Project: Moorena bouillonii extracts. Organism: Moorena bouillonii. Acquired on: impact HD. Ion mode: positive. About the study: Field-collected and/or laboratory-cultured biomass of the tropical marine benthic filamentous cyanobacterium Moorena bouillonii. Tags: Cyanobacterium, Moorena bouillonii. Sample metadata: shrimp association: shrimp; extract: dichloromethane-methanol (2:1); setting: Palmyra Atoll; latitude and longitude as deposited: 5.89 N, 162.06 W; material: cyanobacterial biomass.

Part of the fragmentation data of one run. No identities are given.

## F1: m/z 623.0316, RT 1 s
Peak,ProductMz,Int.
1,269.923,3
2,287.935,4
3,289.932,6
4,290.915,4
5,291.928,3
6,331.944,11
7,351.952,7
8,353.947,3
9,393.964,20
10,413.971,13
11,415.967,12
12,455.983,17
13,457.978,5
14,475.990,20
15,477.985,34
16,540.005,85
17,541.007,9
18,558.015,27
19,623.032,100

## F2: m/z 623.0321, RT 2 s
Peak,ProductMz,Int.
1,269.924,4
2,287.936,4
3,289.932,6
4,290.916,4
5,291.926,4
6,329.949,4
7,331.944,11
8,351.952,8
9,373.958,4
10,393.964,21
11,395.961,4
12,413.971,13
13,415.968,12
14,455.984,17
15,457.979,5
16,475.990,18
17,477.986,32
18,540.004,84
19,541.007,9
20,558.015,28
21,623.032,100

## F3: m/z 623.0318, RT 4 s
Peak,ProductMz,Int.
1,289.932,5
2,331.944,9
3,351.951,6
4,393.964,18
5,413.971,12
6,415.967,11
7,455.983,15
8,457.978,5
9,475.990,17
10,477.985,31
11,478.985,4
12,540.004,80
13,541.006,9
14,558.014,26
15,559.017,4
16,623.031,100

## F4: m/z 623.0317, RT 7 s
Peak,ProductMz,Int.
1,269.924,4
2,289.932,6
3,329.949,4
4,331.945,11
5,351.952,7
6,353.947,4
7,373.958,4
8,393.964,19
9,395.960,4
10,413.971,11
11,415.967,12
12,455.983,17
13,457.979,6
14,475.990,19
15,477.985,33
16,478.983,4
17,540.004,87
18,541.008,10
19,558.014,27
20,623.031,100

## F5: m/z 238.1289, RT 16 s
Peak,ProductMz,Int.
1,121.038,4
2,133.040,17
3,135.019,7
4,135.056,5
5,136.027,6
6,147.081,5
7,148.053,3
8,151.052,100
9,152.056,8
10,161.038,11
11,163.077,16
12,165.069,3
13,178.103,40
14,179.106,6
15,193.067,5

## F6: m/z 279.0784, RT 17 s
Peak,ProductMz,Int.
1,92.019,26
2,93.026,3
3,95.031,4
4,105.041,17
5,108.016,59
6,109.020,4
7,110.033,3
8,122.045,9
9,123.053,4
10,124.061,100
11,125.064,7
12,155.989,49
13,156.991,4
14,186.014,31
15,204.026,63
16,205.028,6
17,213.096,20
18,279.078,14

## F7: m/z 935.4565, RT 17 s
Peak,ProductMz,Int.
1,120.054,6
2,150.068,25
3,187.104,7
4,215.100,23
5,216.103,4
6,243.098,53
7,244.101,8
8,268.116,6
9,295.153,11
10,298.143,4
11,326.140,6
12,363.158,5
13,381.169,17
14,382.171,4
15,420.186,100
16,421.189,27
17,422.192,4
18,503.227,9
19,675.334,7
20,804.397,6
21,917.446,22
22,918.447,12

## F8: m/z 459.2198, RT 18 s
Peak,ProductMz,Int.
1,114.028,15
2,120.054,12
3,150.068,100
4,151.070,10
5,158.073,8
6,167.060,18
7,170.075,74
8,171.079,13
9,179.062,9
10,197.075,8
11,215.097,28
12,224.087,11
13,243.097,11
14,250.105,12
15,268.116,33
16,269.120,7
17,295.153,11
18,298.141,16
19,342.677,9
20,356.679,9
21,363.158,13
22,381.171,19

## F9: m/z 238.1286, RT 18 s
Peak,ProductMz,Int.
1,93.040,3
2,105.042,9
3,107.022,3
4,108.027,4
5,121.039,5
6,126.008,5
7,126.958,5
8,133.041,18
9,134.045,4
10,135.020,11
11,135.054,5
12,136.030,9
13,151.052,100
14,152.054,15
15,161.034,4
16,163.076,10
17,165.070,3
18,178.103,31
19,179.106,4
20,193.067,4

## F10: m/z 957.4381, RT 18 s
Peak,ProductMz,Int.
1,243.101,1
2,279.079,1
3,479.711,1
4,480.210,1
5,487.200,3
6,487.698,1
7,488.205,1
8,559.258,1
9,660.300,1
10,895.412,1
11,913.411,3
12,914.411,1
13,939.426,3
14,940.426,2
15,957.440,100

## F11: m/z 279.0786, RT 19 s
Peak,ProductMz,Int.
1,92.019,26
2,95.030,5
3,108.016,64
4,109.019,4
5,110.032,3
6,122.045,9
7,123.052,4
8,124.061,100
9,125.046,3
10,125.064,7
11,155.989,40
12,186.013,26
13,204.026,48
14,205.028,3
15,213.097,18
16,214.099,3
17,279.078,11

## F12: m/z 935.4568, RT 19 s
Peak,ProductMz,Int.
1,120.054,7
2,150.069,35
3,151.070,5
4,187.103,10
5,215.100,29
6,243.097,66
7,244.103,8
8,268.116,8
9,295.156,10
10,298.140,4
11,326.140,6
12,363.156,8
13,381.170,19
14,382.169,4
15,420.185,100
16,421.189,31
17,422.192,4
18,503.227,7
19,675.333,5
20,804.392,5
21,917.442,21
22,918.448,9
